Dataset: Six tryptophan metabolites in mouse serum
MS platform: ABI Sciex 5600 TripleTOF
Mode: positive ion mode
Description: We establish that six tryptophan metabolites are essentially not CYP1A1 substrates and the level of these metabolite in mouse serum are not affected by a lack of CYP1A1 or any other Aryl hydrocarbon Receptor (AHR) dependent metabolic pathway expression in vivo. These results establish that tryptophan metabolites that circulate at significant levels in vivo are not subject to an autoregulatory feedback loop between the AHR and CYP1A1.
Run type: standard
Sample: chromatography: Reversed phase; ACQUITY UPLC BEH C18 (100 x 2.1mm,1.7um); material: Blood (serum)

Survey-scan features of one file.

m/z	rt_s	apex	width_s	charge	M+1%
812.6098	1005	1.9e5	344	-	-
822.5941	1005	2.0e3	39	1	50
803.5834	1005	1.4e3	28	-	-
792.5699	1005	1.4e3	10	-	-
819.0792	1005	9.4e2	28	-	-
526.4277	1008	1.7e3	13	-	-
531.3839	1008	1.6e3	13	-	-
822.6351	1008	1.5e3	13	-	-
816.5803	1008	1.4e3	41	-	-
627.5278	1008	9.2e2	21	-	-
399.3068	1010	4.8e3	21	1	24
438.3784	1010	2.5e3	18	-	-
933.5038	1010	1.7e3	26	-	-
820.8743	1010	1.6e3	44	-	-
718.5404	1010	1.2e3	31	-	-
890.5231	1010	1.2e3	16	-	-
420.2629	1010	1.1e3	10	-	-
377.3240	1010	1.0e3	18	-	-
896.0495	1013	2.9e3	13	-	-
862.6220	1013	2.3e3	13	-	-
932.5015	1013	1.7e3	44	-	-
912.5237	1013	1.1e3	28	-	-
628.5353	1013	1.1e3	28	-	-
359.3162	1013	9.5e2	23	-	-
823.6383	1015	2.2e3	10	-	-
482.4053	1015	1.6e3	21	-	-
807.5651	1015	1.1e3	26	-	-
443.3333	1018	7.6e3	21	1	29
775.5993	1018	4.0e3	161	-	-
487.3591	1018	3.2e3	18	-	-
779.5746	1018	2.8e3	148	1	48
908.5154	1018	1.7e3	36	-	-
796.5795	1018	1.2e3	36	-	-
802.5645	1021	1.8e3	31	-	-
422.3827	1021	1.7e3	18	-	-
791.6071	1021	1.7e3	39	-	-
801.6166	1021	1.5e3	75	-	-
849.6196	1021	1.3e3	16	-	-
809.0131	1021	1.2e3	23	-	-
384.3261	1021	1.2e3	67	-	-
394.3528	1021	1.1e3	23	-	-
871.8743	1021	1.1e3	28	-	-
391.3336	1021	1.1e3	31	-	-
441.2098	1021	1.1e3	41	-	-
339.1795	1021	9.6e2	36	-	-
760.6413	1021	9.4e2	26	-	-
819.5916	1023	3.2e3	36	-	-
802.5853	1023	1.4e3	18	-	-
841.0599	1023	1.2e3	21	2	99
363.1657	1023	9.4e2	26	-	-
818.5905	1026	4.4e3	93	1	60
256.2643	1026	3.3e3	16	-	-
809.0787	1026	1.8e3	47	-	-
729.5627	1026	1.6e3	16	-	-
435.2693	1026	1.5e3	16	-	-
504.3453	1026	1.2e3	41	-	-
822.6110	1028	3.5e3	23	-	-
799.6044	1028	2.9e3	73	-	-
857.5853	1028	1.5e3	28	-	-
838.5596	1028	1.2e3	26	2	149
735.5700	1031	2.1e4	168	-	-
797.5932	1031	2.5e3	41	-	-
795.5673	1031	2.2e3	44	-	-
801.6053	1031	1.5e3	13	-	-
397.1827	1031	1.4e3	18	-	-
862.6317	1031	1.2e3	31	-	-
821.8818	1031	1.1e3	47	-	-
848.6179	1033	2.2e3	28	-	-
897.1085	1033	1.9e3	18	-	-
814.6789	1033	1.4e3	34	-	-
754.5720	1033	1.1e3	10	-	-
866.5436	1033	1.0e3	60	-	-
802.5528	1033	9.0e2	23	-	-
785.0954	1036	2.9e3	13	-	-
794.6001	1036	2.8e3	23	-	-
909.5066	1036	2.6e3	16	-	-
478.3280	1036	1.9e3	36	-	-
627.5374	1036	1.3e3	10	-	-
824.5503	1036	1.3e3	18	-	-
832.5797	1039	3.1e4	386	-	-
806.5705	1039	2.2e3	28	-	-
757.5508	1039	2.1e3	70	-	-
846.6332	1039	1.7e3	28	-	-
744.5856	1039	1.2e3	28	-	-
861.6178	1039	1.1e3	28	-	-
362.1747	1039	1.0e3	18	-	-
734.5666	1041	4.2e4	186	-	-
772.5824	1041	3.0e4	153	-	-
769.5558	1041	3.5e3	101	-	-
758.5612	1041	2.5e3	54	-	-
840.0592	1041	1.9e3	54	-	-
825.5597	1041	1.5e3	18	-	-
822.5951	1044	2.7e3	31	1	69
820.8762	1044	1.7e3	23	-	-
848.5581	1044	1.7e3	34	-	-
829.0586	1044	1.3e3	18	-	-
849.6081	1044	1.1e3	44	-	-
736.5728	1046	6.1e3	163	1	36
820.6167	1046	5.5e3	153	-	-
435.2651	1046	2.1e3	44	2	69
796.7510	1046	1.9e3	16	-	-
818.0671	1046	1.7e3	44	-	-
811.0883	1046	1.3e3	16	-	-
848.5478	1046	1.0e3	28	-	-
773.5860	1049	1.4e4	153	-	-
790.6105	1049	3.6e3	26	1	38
800.6620	1049	2.0e3	28	-	-
908.5018	1049	1.5e3	21	-	-
319.1616	1049	1.4e3	109	-	-
826.0627	1049	1.1e3	18	-	-
874.5798	1049	1.1e3	16	-	-
813.6143	1052	4.5e4	352	-	-
794.5675	1052	3.0e3	65	-	-
802.6051	1052	2.0e3	21	-	-
888.5242	1052	1.8e3	21	-	-
824.6233	1052	1.4e3	18	-	-
920.2034	1052	1.2e3	57	-	-
850.5573	1052	1.1e3	26	-	-
780.6432	1052	1.0e3	18	-	-
384.2489	1052	9.5e2	18	-	-
816.0576	1054	2.7e3	26	-	-
814.5569	1054	2.7e3	34	-	-
339.1602	1054	1.6e3	21	-	-
841.5702	1054	1.5e3	26	-	-
816.6188	1054	9.5e2	44	-	-
798.0871	1057	3.2e3	16	-	-
810.0923	1057	3.2e3	31	-	-
797.6226	1057	3.0e3	34	-	-
809.0398	1057	2.4e3	18	-	-
801.5569	1057	1.7e3	26	-	-
813.6786	1057	1.7e3	28	-	-
126.9611	1057	1.0e3	39	-	-
228.1955	1057	9.6e2	34	-	-
817.5812	1059	1.2e3	10	-	-
829.5902	1059	9.5e2	26	-	-
774.5951	1062	8.4e3	311	-	-
838.5597	1062	2.4e3	10	-	-
752.5562	1062	2.2e3	31	-	-
786.1061	1062	2.1e3	10	-	-
759.6294	1062	2.1e3	10	-	-
508.3698	1062	1.6e3	39	-	-
822.0993	1062	1.4e3	23	-	-
824.5559	1062	1.3e3	13	-	-
748.5752	1062	9.8e2	39	-	-
748.6124	1065	3.0e3	16	-	-
422.7620	1065	2.5e3	54	-	-
754.5661	1065	1.9e3	16	-	-
353.1544	1065	1.2e3	23	-	-
808.0633	1065	1.1e3	21	-	-
800.6082	1067	3.2e3	47	-	-
784.0815	1067	2.1e3	31	-	-
770.5575	1067	1.9e3	18	-	-
818.8549	1070	4.7e3	57	-	-
821.5879	1070	3.2e3	41	-	-
797.5867	1070	2.2e3	21	-	-
806.5844	1070	1.6e3	23	-	-
933.5029	1070	1.5e3	36	-	-
834.0859	1070	1.4e3	44	-	-
830.5682	1070	1.3e3	21	-	-
785.1217	1070	1.3e3	21	-	-
425.7840	1070	1.1e3	16	-	-
801.5771	1070	9.9e2	10	-	-
721.5907	1072	2.1e3	78	-	-
745.5570	1072	1.9e3	31	-	-
860.6107	1072	1.5e3	13	-	-
416.7902	1072	1.1e3	16	-	-
828.0588	1075	2.7e3	52	-	-
848.6118	1075	2.1e3	13	-	-
838.6302	1075	2.0e3	28	-	-
876.5653	1075	1.8e3	26	-	-
802.5955	1075	1.6e3	21	-	-
814.5492	1075	1.6e3	23	-	-
828.5613	1075	1.3e3	10	-	-
759.5767	1075	1.3e3	41	-	-
391.2808	1075	1.0e3	60	-	-
817.5750	1078	2.3e3	18	-	-
810.0798	1078	2.2e3	34	-	-
809.0124	1078	2.0e3	16	-	-
890.5246	1078	1.6e3	28	-	-
823.6364	1078	1.2e3	34	-	-
793.5702	1078	9.7e2	13	-	-
896.0467	1080	3.4e3	52	-	-
763.5929	1080	2.8e3	52	-	-
637.3001	1080	2.6e3	16	-	-
423.2675	1080	2.0e3	26	-	-
800.6678	1080	1.8e3	13	-	-
770.5685	1080	1.3e3	16	-	-
889.5233	1080	1.2e3	16	-	-
861.5510	1080	1.1e3	26	-	-
434.2642	1083	2.9e3	18	-	-
808.0540	1083	2.8e3	23	-	-
786.6842	1083	2.3e3	10	-	-
871.8707	1083	1.7e3	36	-	-
788.5469	1083	1.4e3	13	-	-
122.0960	1083	1.3e3	78	-	-
834.6535	1083	1.0e3	26	-	-
784.5823	1085	8.4e3	142	1	72
839.6257	1085	2.9e3	18	-	-
839.0636	1085	2.8e3	44	-	-
806.0695	1085	1.3e3	18	-	-
435.7682	1085	1.3e3	34	-	-
816.5615	1085	1.2e3	16	2	111
441.2045	1085	9.1e2	16	-	-
810.5986	1088	5.0e5	355	-	-
808.0372	1088	5.7e3	21	-	-
769.5669	1088	3.7e3	16	-	-
821.0806	1088	2.7e3	26	-	-
809.0849	1088	2.2e3	18	-	-
819.5803	1088	1.6e3	31	-	-
795.5716	1088	1.5e3	23	-	-
789.5434	1088	1.5e3	21	-	-
319.1637	1088	1.1e3	28	-	-
811.6022	1090	6.2e5	85	-	-
790.6114	1090	4.3e3	70	-	-
759.6403	1090	2.3e3	13	-	-
840.5679	1090	2.2e3	21	-	-
720.5950	1090	1.9e3	28	-	-
820.8768	1090	1.7e3	21	-	-
425.7796	1090	1.6e3	16	-	-
753.5670	1090	1.2e3	34	-	-
391.3349	1090	1.1e3	21	-	-
830.0652	1090	9.9e2	23	-	-
814.0611	1090	9.3e2	28	-	-
877.5789	1093	1.4e3	18	-	-
863.6292	1093	1.4e3	10	-	-
826.0581	1093	1.1e3	34	-	-
784.1046	1096	3.9e3	10	-	-
897.0925	1096	1.3e3	18	-	-
870.8199	1098	4.4e3	41	-	-
771.6054	1098	4.3e3	23	-	-
776.5501	1098	1.6e3	21	-	-
780.5813	1098	1.4e3	23	-	-
769.5805	1098	9.2e2	26	-	-
814.6189	1101	1.3e4	352	-	-
869.7661	1101	6.0e3	65	-	-
413.2800	1101	3.2e3	23	-	-
457.3484	1101	2.9e3	39	-	-
748.5911	1101	2.4e3	39	-	-
809.0201	1101	2.3e3	26	-	-
811.1131	1101	2.1e3	18	-	-
829.5674	1101	1.8e3	60	-	-
792.5699	1101	1.4e3	13	-	-
759.6255	1101	1.1e3	21	-	-
826.5612	1103	5.6e3	21	-	-
822.6309	1103	3.7e3	23	-	-
838.5642	1103	2.4e3	21	-	-
496.4194	1103	2.4e3	13	-	-
876.5674	1103	2.3e3	34	-	-
909.5099	1103	2.3e3	10	-	-
801.6122	1103	2.0e3	47	-	-
801.5539	1103	1.6e3	21	2	73
796.5783	1103	1.5e3	34	-	-
813.6760	1103	1.3e3	26	-	-
436.3968	1103	1.3e3	13	-	-
452.3924	1103	1.2e3	26	-	-
801.6708	1103	1.0e3	8	-	-
815.0605	1106	4.0e3	21	2	76
720.5882	1106	3.0e3	184	-	-
758.5681	1106	2.7e3	13	-	-
807.5634	1106	2.2e3	28	-	-
827.5963	1106	1.8e3	8	-	-
603.5334	1106	1.7e3	16	-	-
895.0218	1106	1.3e3	31	-	-
889.5332	1106	1.2e3	21	-	-
788.6050	1109	2.0e5	73	-	-
836.6088	1109	2.0e4	117	1	42
819.5953	1109	3.1e3	10	-	-
808.0128	1109	3.0e3	60	-	-
627.5360	1109	2.0e3	13	-	-
754.5769	1109	1.9e3	34	-	-
363.1647	1109	1.7e3	23	-	-
797.6624	1109	1.4e3	10	-	-
921.2529	1109	1.3e3	21	-	-
810.0295	1109	1.1e3	23	-	-
839.0539	1111	2.0e3	10	-	-
776.5983	1111	1.5e3	16	-	-
920.2104	1111	1.2e3	23	-	-
432.7627	1111	1.1e3	18	-	-
794.7331	1114	7.2e3	70	-	-
787.6968	1114	6.3e3	26	-	-
817.5782	1114	1.6e3	26	-	-
508.3658	1114	1.5e3	28	-	-
413.3213	1114	1.2e3	18	-	-
443.3311	1114	1.2e3	36	-	-
747.6043	1116	3.1e3	52	-	-
795.5970	1116	3.1e3	18	-	-
422.7635	1116	2.1e3	52	2	83
829.0610	1116	1.5e3	10	-	-
858.5968	1119	2.8e3	16	-	-
839.0578	1119	1.9e3	13	2	119
842.4067	1119	1.9e3	16	-	-
791.6132	1119	1.8e3	34	-	-
309.1291	1119	1.4e3	23	-	-
805.0694	1119	1.2e3	16	-	-
445.7639	1119	1.1e3	28	-	-
124.0863	1119	9.4e2	28	-	-
860.6241	1119	9.3e2	18	-	-
824.6102	1122	2.7e3	39	-	-
797.6238	1122	2.5e3	18	-	-
809.0046	1122	1.5e3	21	-	-
829.0712	1122	1.3e3	23	-	-
775.6037	1124	3.7e3	21	-	-
827.0622	1124	3.6e3	41	-	-
769.5561	1124	3.3e3	36	1	42
797.6350	1124	2.9e3	26	-	-
785.0934	1124	2.8e3	39	-	-
876.5831	1124	2.8e3	23	-	-
779.5770	1124	2.8e3	39	-	-
748.5948	1124	2.2e3	21	-	-
812.6931	1124	1.8e3	23	-	-
425.7808	1124	1.5e3	18	-	-
319.1629	1124	1.1e3	26	-	-
761.5860	1127	3.8e4	129	-	-
857.5819	1127	3.8e3	80	-	-
736.5776	1127	3.6e3	16	-	-
838.6213	1127	3.5e3	41	-	-
814.5624	1127	3.1e3	31	-	-
800.6708	1127	2.3e3	41	-	-
825.5651	1127	1.8e3	49	-	-
786.5987	1129	8.5e5	342	-	-
818.5911	1129	4.7e3	36	1	37
818.0660	1129	2.9e3	28	-	-
822.0862	1129	2.3e3	28	-	-
803.0571	1129	2.2e3	16	-	-
851.5603	1129	1.6e3	18	-	-
353.1591	1129	1.4e3	31	-	-
784.0918	1132	4.2e3	44	-	-
770.6015	1132	4.2e3	189	-	-
745.5541	1132	3.5e3	23	-	-
794.5924	1132	2.4e3	26	-	-
833.0783	1132	1.6e3	34	-	-
817.5631	1132	1.3e3	16	-	-
822.6458	1132	1.3e3	16	-	-
397.1832	1132	1.1e3	36	-	-
795.7390	1134	4.5e3	62	1	51
797.5975	1134	3.1e3	13	-	-
815.5513	1134	2.9e3	23	2	122
736.5671	1134	2.7e3	16	-	-
839.6301	1134	2.3e3	28	-	-
828.5673	1134	2.3e3	31	-	-
758.5629	1134	1.7e3	39	-	-
792.5510	1134	1.0e3	28	-	-
798.0860	1137	4.0e3	18	-	-
809.0816	1137	3.7e3	26	-	-
810.0734	1137	3.3e3	23	-	-
808.0534	1137	3.2e3	10	-	-
819.8611	1137	2.4e3	49	-	-
750.5868	1137	2.3e3	10	-	-
795.5747	1137	2.3e3	18	-	-
800.6170	1137	1.7e3	21	-	-
752.5552	1137	1.6e3	21	-	-
820.8804	1137	1.5e3	23	-	-
777.5621	1137	1.3e3	31	-	-
437.2742	1137	1.2e3	16	-	-
848.5794	1137	9.3e2	18	-	-
436.7750	1137	9.0e2	16	-	-
834.5973	1140	7.6e4	80	1	50
789.6078	1140	1.8e4	205	-	-
768.5518	1140	6.9e3	47	-	-
856.5803	1140	5.6e3	57	-	-
894.9937	1140	5.1e3	104	-	-
412.7771	1140	4.8e3	34	2	77
820.5818	1140	3.5e3	39	-	-
896.0461	1140	3.5e3	23	-	-
817.5752	1140	3.4e3	10	2	90
758.5780	1140	2.6e3	18	-	-
806.0781	1140	2.3e3	34	-	-
814.5502	1140	2.0e3	21	-	-
840.0627	1140	1.6e3	13	-	-
384.2503	1140	1.0e3	31	-	-
808.5800	1142	4.7e4	350	1	50
833.5833	1142	1.6e4	383	-	-
785.6502	1142	5.4e3	73	-	-
838.6072	1142	3.7e3	23	-	-
876.5677	1142	2.7e3	18	-	-
808.0098	1142	2.4e3	10	-	-
721.5933	1142	2.2e3	21	-	-
871.8733	1142	1.9e3	23	-	-
770.5591	1142	1.8e3	16	1	29
754.5704	1142	1.5e3	13	-	-
805.5658	1142	1.3e3	28	-	-
421.2631	1142	1.2e3	26	-	-
417.2854	1142	1.2e3	23	-	-
787.6016	1145	1.2e6	18	-	-
763.5912	1145	3.2e3	18	-	-
424.7759	1145	3.0e3	34	2	65
799.5982	1145	2.6e3	28	-	-
434.7620	1145	1.6e3	16	-	-
416.7862	1145	1.4e3	16	-	-
933.5035	1145	1.1e3	16	-	-
808.0384	1147	2.2e3	8	-	-
822.6355	1147	1.1e3	10	-	-
399.7689	1150	1.0e3	31	-	-
807.6357	1150	9.5e2	23	-	-
479.3269	1150	9.0e2	21	-	-
908.5031	1153	2.9e3	16	1	85
932.5035	1153	1.3e3	18	-	-
241.8838	1171	1.9e3	28	-	-
370.8350	1171	1.1e3	16	1	18
494.8111	1181	1.0e3	23	-	-
